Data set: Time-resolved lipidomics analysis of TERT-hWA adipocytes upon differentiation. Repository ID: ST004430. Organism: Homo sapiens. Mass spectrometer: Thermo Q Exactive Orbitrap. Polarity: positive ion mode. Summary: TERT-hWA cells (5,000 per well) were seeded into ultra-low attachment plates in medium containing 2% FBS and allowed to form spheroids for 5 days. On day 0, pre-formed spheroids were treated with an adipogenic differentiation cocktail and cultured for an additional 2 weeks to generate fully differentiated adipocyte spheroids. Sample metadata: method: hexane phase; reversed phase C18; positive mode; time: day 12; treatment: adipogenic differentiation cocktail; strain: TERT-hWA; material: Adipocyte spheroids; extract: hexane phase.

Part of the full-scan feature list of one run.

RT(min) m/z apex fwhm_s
6.81 593.3823 3.9e4 13
6.86 618.4527 2.9e5 13
6.86 488.3953 1.3e5 37
6.86 517.3320 8.4e4 11
6.91 573.3947 3.5e5 11
6.91 886.4009 1.1e5 11
6.91 493.3507 1.0e5 35
6.91 464.4314 8.6e4 19
6.91 513.3225 5.5e4 11
6.91 450.3226 3.1e4 35
6.95 914.4323 2.1e5 11
6.95 689.4971 6.0e4 27
6.95 604.7907 4.9e4 361
6.95 509.3251 4.4e4 27
6.95 712.5730 2.8e4 11
6.95 429.2615 2.8e4 43
6.95 280.2485 2.6e4 19
6.99 467.3140 8.1e4 32
6.99 376.0603 7.1e4 519
6.99 318.1913 3.9e4 283
6.99 371.1014 3.8e4 22
6.99 446.3356 3.3e4 24
6.99 330.2641 2.9e4 78
6.99 483.2889 2.8e4 16
7.04 612.1641 1.7e5 22
7.04 490.3896 1.3e5 30
7.04 580.2287 9.2e4 30
7.04 316.2486 3.6e4 104
7.04 373.0698 3.0e4 32
7.04 269.1364 3.0e4 53
7.09 429.8439 2.9e4 75
7.13 420.4054 1.3e5 16
7.13 445.3319 1.2e5 32
7.13 901.6528 5.2e4 19
7.13 759.5027 3.7e4 16
7.13 274.1649 3.1e4 156
7.17 367.2270 1.6e5 11
7.17 1159.6861 1.5e5 11
7.17 1138.7569 1.1e5 11
7.17 564.3673 9.0e4 13
7.17 1143.7128 6.1e4 11
7.17 448.4002 5.2e4 40
7.17 709.8256 3.0e4 72
7.17 422.2905 2.9e4 43
7.17 283.1905 2.6e4 37
7.22 432.3267 2.3e5 11
7.22 534.4163 4.7e4 38
7.22 323.1901 4.0e4 96
7.26 520.4368 3.2e5 40
7.26 510.3561 2.5e5 27
7.26 447.3892 4.3e4 14
7.26 492.4543 3.6e4 19
7.26 742.7623 3.3e4 22
7.31 859.6065 1.8e5 38
7.31 535.4554 1.1e5 40
7.31 447.3220 9.5e4 43
7.31 492.3760 7.9e4 38
7.31 492.4637 6.4e4 16
7.31 887.6377 3.5e4 11
7.31 557.4452 2.9e4 46
7.35 694.4604 1.8e5 8
7.35 549.4715 1.7e5 40
7.35 931.6438 1.3e5 19
7.35 910.7139 7.2e4 30
7.35 393.2876 4.9e4 81
7.35 529.3877 3.9e4 16
7.35 747.4817 3.7e4 14
7.35 294.2279 3.5e4 86
7.35 608.4153 3.5e4 32
7.35 286.2744 3.4e4 189
7.35 303.2895 3.3e4 11
7.35 324.2747 2.8e4 14
7.40 366.3733 2.1e5 11
7.40 447.3151 1.4e5 38
7.40 420.2903 1.2e5 11
7.40 521.4403 1.1e5 40
7.40 469.2950 8.8e4 40
7.40 376.3788 8.0e4 27
7.40 436.8710 7.9e4 477
7.40 289.1800 7.9e4 38
7.40 469.3020 7.6e4 38
7.40 504.8605 5.9e4 307
7.40 537.3174 5.4e4 32
7.40 603.4244 5.0e4 32
7.40 349.2375 4.0e4 38
7.40 674.7752 3.9e4 288
7.40 630.8055 3.9e4 280
7.40 302.2328 3.0e4 88
7.44 515.3164 3.7e5 11
7.44 571.3789 3.7e5 14
7.44 593.3608 2.4e5 11
7.44 459.2539 1.1e5 8
7.44 505.4008 3.2e4 30
7.44 552.7892 2.4e4 59
7.49 525.3007 2.8e5 11
7.49 469.3646 1.0e5 38
7.49 606.7879 4.9e4 371
7.49 307.8570 3.9e4 406
7.49 294.1919 3.5e4 274
7.49 508.8575 3.1e4 92
7.49 460.7837 2.8e4 67
7.53 472.4375 2.3e5 27
7.53 444.4056 1.7e5 27
7.53 421.3103 1.6e5 11
7.53 427.3794 1.2e5 24
7.53 294.2643 3.6e4 181
7.53 257.0997 2.7e4 35
7.53 270.9779 2.5e4 30
7.58 724.5071 6.8e4 16
7.58 283.1757 3.1e4 30
7.58 287.1546 3.0e4 56
7.58 283.9733 2.4e4 32
7.62 534.4524 3.2e5 43
7.62 340.3577 1.8e5 13
7.62 649.4022 1.6e5 11
7.62 368.8832 1.2e5 652
7.62 893.6859 6.4e4 24
7.62 493.3708 6.4e4 35
7.62 288.2172 4.3e4 296
7.62 450.3223 3.3e4 73
7.62 550.4741 3.0e4 30
7.62 276.2173 3.0e4 175
7.62 350.8224 2.9e4 48
7.62 400.9039 2.9e4 22
7.62 640.8328 2.8e4 46
7.67 929.6849 2.2e5 16
7.67 307.1906 1.6e5 13
7.67 511.3592 8.7e4 40
7.67 260.1941 3.5e4 29
7.67 346.8805 3.4e4 16
7.67 317.3053 2.9e4 184
7.67 541.4512 2.8e4 175
7.71 426.3134 1.4e5 8
7.71 544.4368 1.0e5 8
7.71 492.8853 3.1e4 111
7.71 358.3321 3.1e4 175
7.71 258.9805 2.8e4 30
7.76 562.4840 7.1e4 38
7.76 605.4400 5.8e4 27
7.76 373.0699 3.4e4 178
7.76 278.2694 3.2e4 108
7.76 283.1905 2.8e4 175
7.76 265.1803 2.4e4 24
7.80 463.3194 1.3e5 35
7.80 943.7004 3.5e4 13
7.80 484.8017 3.2e4 119
7.80 537.1673 2.6e4 19
7.85 496.3800 6.9e4 11
7.85 448.4366 6.2e4 24
7.85 442.3904 3.5e4 21
7.85 497.8315 2.6e4 27
7.89 432.3006 3.1e5 13
7.89 448.2745 7.6e4 11
7.89 346.2227 3.8e4 283
7.89 318.2281 3.2e4 124
7.89 281.2111 2.9e4 35
7.94 513.3010 1.7e5 13
7.94 461.3069 9.9e4 13
7.94 558.3590 8.6e4 13
7.98 648.1947 5.7e4 21
7.98 604.4377 4.9e4 11
7.98 291.8719 3.2e4 191
7.98 280.0972 2.7e4 130
8.02 544.4582 1.8e5 21
8.02 537.3566 7.2e4 21
8.02 592.5523 4.8e4 13
8.02 306.8522 3.3e4 100
8.02 316.2486 2.6e4 48
8.02 268.1548 2.4e4 46
8.07 850.2526 3.0e5 11
8.07 694.4608 2.8e5 13
8.07 516.4270 2.6e5 24
8.07 722.4921 2.0e5 11
8.07 521.3824 1.8e5 24
8.07 267.1209 2.8e4 27
8.07 356.3530 2.5e4 41
8.07 300.1813 2.0e4 13
8.12 489.8769 2.4e4 33
8.12 418.8102 2.4e4 16
8.16 467.3175 2.0e5 19
8.16 686.1834 1.1e5 16
8.16 393.3396 9.6e4 24
8.16 408.3113 3.5e4 98
8.16 294.8666 2.2e4 24
8.20 490.3935 2.3e5 19
8.20 497.3613 1.7e5 30
8.20 654.2480 8.5e4 19
8.20 445.3356 5.0e4 22
8.20 483.2917 4.3e4 24
8.20 362.2170 2.4e4 21
8.25 475.3792 1.8e5 33
8.25 513.3371 4.3e4 30
8.25 362.7596 2.4e4 27
8.29 304.2123 2.8e4 132
8.34 513.3015 1.3e5 11
8.34 558.3592 8.5e4 11
8.34 375.0670 2.9e4 57
8.34 281.1654 2.5e4 70
8.39 547.3795 2.5e5 11
8.39 569.3639 2.3e5 14
